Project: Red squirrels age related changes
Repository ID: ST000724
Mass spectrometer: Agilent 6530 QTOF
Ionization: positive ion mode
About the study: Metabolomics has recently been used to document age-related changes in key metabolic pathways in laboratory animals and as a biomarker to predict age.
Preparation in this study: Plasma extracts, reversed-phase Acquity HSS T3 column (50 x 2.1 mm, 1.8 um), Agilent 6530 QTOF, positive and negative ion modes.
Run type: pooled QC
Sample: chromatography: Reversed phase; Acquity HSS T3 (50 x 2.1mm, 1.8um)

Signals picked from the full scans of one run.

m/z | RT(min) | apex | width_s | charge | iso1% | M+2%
71.086 | 22.95 | 3.0e3 | 6 | - | - | -
330.247 | 22.95 | 3.0e3 | 8 | - | - | -
561.384 | 22.95 | 8.1e3 | 4 | 1 | 37 | -
337.184 | 22.95 | 7.7e3 | 4 | - | - | -
850.531 | 22.95 | 6.1e3 | 4 | 1 | 52 | -
863.706 | 22.95 | 5.7e3 | 5 | 1 | 54 | -
607.448 | 22.95 | 4.3e3 | 5 | 1 | 64 | -
483.347 | 22.95 | 4.1e3 | 7 | - | - | -
735.522 | 22.95 | 4.0e3 | 3 | - | - | -
606.448 | 22.95 | 3.8e3 | 3 | - | - | -
780.545 | 22.95 | 3.8e3 | 4 | 1 | 48 | 48
447.343 | 22.95 | 3.6e3 | 5 | - | - | -
668.445 | 22.95 | 3.2e3 | 4 | - | - | -
626.440 | 22.95 | 3.1e3 | 4 | - | - | -
779.543 | 22.95 | 3.1e3 | 3 | - | - | -
887.582 | 22.95 | 2.9e3 | 3 | - | - | -
657.428 | 22.95 | 2.8e3 | 6 | 1 | 56 | -
722.454 | 22.95 | 2.7e3 | 3 | - | - | -
377.217 | 22.95 | 2.7e3 | 3 | - | - | -
435.341 | 22.95 | 2.6e3 | 2 | - | - | -
507.360 | 22.95 | 2.6e3 | 8 | - | - | -
671.571 | 22.95 | 2.5e3 | 9 | - | - | -
521.367 | 22.95 | 2.5e3 | 3 | - | - | -
601.463 | 22.95 | 2.4e3 | 2 | - | - | -
823.574 | 22.95 | 2.3e3 | 7 | - | - | -
615.455 | 22.96 | 1.2e4 | 4 | 1 | 42 | -
614.439 | 22.96 | 9.9e3 | 4 | - | - | -
544.342 | 22.96 | 9.8e3 | 3 | - | - | -
545.385 | 22.96 | 9.8e3 | 6 | - | - | -
549.380 | 22.96 | 9.0e3 | 3 | - | - | -
875.708 | 22.96 | 8.9e3 | 8 | 1 | 65 | -
367.218 | 22.96 | 8.8e3 | 5 | - | - | -
613.442 | 22.96 | 8.5e3 | 4 | - | - | -
856.566 | 22.96 | 8.0e3 | 4 | 1 | 52 | -
625.445 | 22.96 | 7.0e3 | 3 | - | - | -
617.470 | 22.96 | 6.9e3 | 3 | - | - | -
542.326 | 22.96 | 6.7e3 | 4 | - | - | -
868.560 | 22.96 | 6.7e3 | 4 | 1 | 49 | -
832.543 | 22.96 | 6.4e3 | 4 | 1 | 48 | -
368.208 | 22.96 | 6.2e3 | 6 | - | - | -
631.460 | 22.96 | 6.1e3 | 3 | - | - | -
410.212 | 22.96 | 5.8e3 | 3 | - | - | -
363.252 | 22.96 | 5.5e3 | 3 | - | - | -
870.573 | 22.96 | 5.3e3 | 4 | 1 | 52 | -
691.492 | 22.96 | 5.3e3 | 3 | - | - | -
852.541 | 22.96 | 5.0e3 | 4 | 1 | 53 | -
495.346 | 22.96 | 4.8e3 | 11 | - | - | -
694.557 | 22.96 | 4.4e3 | 16 | - | - | -
520.345 | 22.96 | 4.3e3 | 11 | - | - | -
860.552 | 22.96 | 4.3e3 | 3 | 1 | 56 | -
810.538 | 22.96 | 4.3e3 | 6 | - | - | -
522.359 | 22.96 | 4.1e3 | 9 | - | - | -
265.252 | 22.96 | 4.1e3 | 3 | - | - | -
923.689 | 22.96 | 4.0e3 | 3 | 1 | 75 | -
728.473 | 22.96 | 3.8e3 | 3 | - | - | -
405.235 | 22.96 | 3.8e3 | 4 | - | - | -
951.736 | 22.96 | 3.7e3 | 8 | - | - | -
876.545 | 22.96 | 3.5e3 | 5 | - | - | -
769.479 | 22.96 | 3.4e3 | 4 | - | - | -
646.459 | 22.96 | 3.4e3 | 2 | - | - | -
826.525 | 22.96 | 3.3e3 | 4 | - | - | -
267.267 | 22.96 | 3.3e3 | 4 | - | - | -
611.426 | 22.96 | 3.3e3 | 9 | - | - | -
839.703 | 22.96 | 3.2e3 | 5 | 1 | 65 | -
618.462 | 22.96 | 3.1e3 | 6 | - | - | -
377.300 | 22.96 | 3.1e3 | 4 | - | - | -
572.377 | 22.96 | 3.0e3 | 3 | - | - | -
682.434 | 22.96 | 3.0e3 | 4 | - | - | -
892.561 | 22.96 | 3.0e3 | 4 | - | - | -
441.326 | 22.96 | 3.0e3 | 4 | - | - | -
459.343 | 22.96 | 3.0e3 | 7 | - | - | -
632.453 | 22.96 | 2.9e3 | 3 | - | - | -
929.692 | 22.96 | 2.8e3 | 5 | - | - | -
645.436 | 22.96 | 2.8e3 | 6 | - | - | -
687.490 | 22.96 | 2.8e3 | 4 | - | - | -
445.338 | 22.96 | 2.7e3 | 4 | - | - | -
881.748 | 22.96 | 2.6e3 | 3 | 1 | 59 | 62
641.423 | 22.96 | 2.6e3 | 7 | - | - | -
910.554 | 22.96 | 2.6e3 | 5 | - | - | -
589.439 | 22.96 | 2.6e3 | 5 | - | - | -
899.708 | 22.96 | 2.6e3 | 9 | 1 | 79 | -
804.540 | 22.96 | 2.6e3 | 4 | 1 | 56 | -
874.560 | 22.96 | 2.6e3 | 6 | - | - | -
541.382 | 22.96 | 2.5e3 | 5 | - | - | -
894.685 | 22.96 | 2.5e3 | 3 | - | - | -
346.259 | 22.96 | 2.4e3 | 6 | - | - | -
167.071 | 22.96 | 2.3e3 | 6 | - | - | -
688.484 | 22.96 | 2.3e3 | 7 | - | - | -
337.269 | 22.97 | 1.2e4 | 3 | - | - | -
471.361 | 22.97 | 1.1e4 | 3 | 1 | 28 | 25
736.458 | 22.97 | 1.0e4 | 3 | 1 | 46 | -
383.311 | 22.97 | 1.0e4 | 3 | - | - | -
559.415 | 22.97 | 9.4e3 | 3 | - | - | -
828.538 | 22.97 | 9.4e3 | 4 | 1 | 56 | -
515.390 | 22.97 | 8.9e3 | 3 | 1 | 42 | -
427.337 | 22.97 | 8.9e3 | 3 | 1 | 24 | -
451.241 | 22.97 | 7.0e3 | 3 | - | - | -
854.552 | 22.97 | 6.7e3 | 4 | 1 | 55 | -
384.205 | 22.97 | 6.2e3 | 5 | - | - | -
625.582 | 22.97 | 5.8e3 | 3 | - | - | -
